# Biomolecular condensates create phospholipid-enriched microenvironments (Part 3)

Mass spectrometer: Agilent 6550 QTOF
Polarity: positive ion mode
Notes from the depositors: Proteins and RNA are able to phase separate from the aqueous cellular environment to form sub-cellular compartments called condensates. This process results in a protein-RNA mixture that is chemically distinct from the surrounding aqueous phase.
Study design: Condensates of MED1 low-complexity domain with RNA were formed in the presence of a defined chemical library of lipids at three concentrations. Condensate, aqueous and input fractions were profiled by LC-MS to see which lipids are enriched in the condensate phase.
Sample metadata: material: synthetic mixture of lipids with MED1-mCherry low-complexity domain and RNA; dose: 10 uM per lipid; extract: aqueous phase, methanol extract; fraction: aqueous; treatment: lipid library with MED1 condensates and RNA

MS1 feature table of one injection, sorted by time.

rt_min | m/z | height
17.95 | 353.171 | 2.6e3
17.95 | 435.032 | 2.4e3
17.95 | 641.051 | 2.2e3
17.95 | 486.014 | 1.9e3
17.96 | 366.997 | 9.8e3
17.96 | 140.068 | 7.4e3
17.96 | 731.096 | 4.4e3
17.96 | 202.991 | 3.9e3
17.96 | 167.106 | 3.3e3
17.96 | 575.044 | 2.1e3
17.98 | 283.262 | 4.7e3
17.98 | 314.239 | 4.2e3
17.98 | 287.234 | 3.3e3
17.98 | 326.939 | 3.3e3
17.98 | 162.941 | 3.2e3
17.98 | 371.288 | 3.1e3
17.98 | 675.465 | 2.1e3
18.00 | 433.005 | 2.5e4
18.00 | 81.031 | 1.4e4
18.00 | 397.160 | 1.2e4
18.00 | 477.045 | 9.6e3
18.00 | 240.919 | 8.6e3
18.00 | 144.985 | 7.5e3
18.00 | 479.024 | 7.1e3
18.00 | 356.153 | 5.0e3
18.00 | 740.063 | 3.3e3
18.00 | 597.011 | 3.2e3
18.00 | 182.970 | 2.4e3
18.00 | 264.244 | 2.4e3
18.00 | 178.017 | 2.3e3
18.00 | 451.316 | 2.2e3
18.00 | 405.011 | 2.2e3
18.00 | 239.088 | 2.1e3
18.01 | 437.153 | 7.2e3
18.01 | 281.137 | 5.8e3
18.01 | 339.156 | 4.9e3
18.01 | 413.190 | 3.9e3
18.01 | 519.155 | 2.8e3
18.01 | 275.168 | 2.6e3
18.01 | 421.332 | 2.6e3
18.01 | 109.101 | 2.3e3
18.01 | 201.113 | 2.3e3
18.01 | 273.110 | 2.0e3
18.03 | 218.937 | 2.9e4
18.03 | 187.999 | 2.1e4
18.03 | 332.185 | 1.3e4
18.03 | 313.064 | 7.7e3
18.03 | 567.014 | 4.1e3
18.03 | 554.992 | 2.7e3
18.03 | 344.226 | 2.3e3
18.03 | 243.195 | 2.1e3
18.03 | 215.164 | 2.1e3
18.05 | 761.044 | 8.4e3
18.05 | 184.968 | 7.6e3
18.05 | 457.042 | 6.0e3
18.05 | 753.078 | 3.7e3
18.05 | 382.942 | 2.6e3
18.05 | 560.049 | 2.0e3
18.06 | 301.142 | 3.7e4
18.06 | 271.003 | 5.8e3
18.06 | 463.168 | 5.0e3
18.06 | 393.297 | 4.3e3
18.06 | 317.207 | 3.3e3
18.06 | 336.079 | 2.4e3
18.06 | 321.275 | 2.3e3
18.08 | 231.061 | 1.8e4
18.08 | 382.029 | 8.2e3
18.08 | 222.962 | 4.4e3
18.08 | 229.142 | 4.3e3
18.08 | 361.048 | 3.4e3
18.08 | 205.046 | 3.2e3
18.08 | 382.887 | 3.2e3
18.08 | 289.246 | 2.9e3
18.08 | 239.200 | 2.6e3
18.08 | 430.189 | 2.5e3
18.08 | 314.269 | 2.0e3
18.08 | 266.181 | 1.7e3
18.10 | 167.079 | 5.6e3
18.10 | 303.156 | 4.4e3
18.10 | 198.984 | 3.3e3
18.10 | 321.166 | 3.2e3
18.10 | 319.152 | 2.3e3
18.10 | 199.095 | 1.9e3
18.11 | 387.075 | 7.9e3
18.11 | 531.003 | 4.9e3
18.11 | 718.082 | 4.0e3
18.11 | 479.163 | 3.3e3
18.11 | 345.201 | 3.2e3
18.11 | 323.155 | 2.7e3
18.11 | 288.947 | 2.1e3
18.13 | 177.014 | 2.7e4
18.13 | 88.978 | 6.3e3
18.13 | 304.965 | 6.1e3
18.13 | 455.063 | 5.5e3
18.13 | 398.164 | 3.5e3
18.13 | 106.996 | 3.2e3
18.13 | 468.971 | 2.8e3
18.13 | 148.999 | 2.8e3
18.13 | 155.107 | 2.1e3
18.13 | 300.988 | 2.1e3
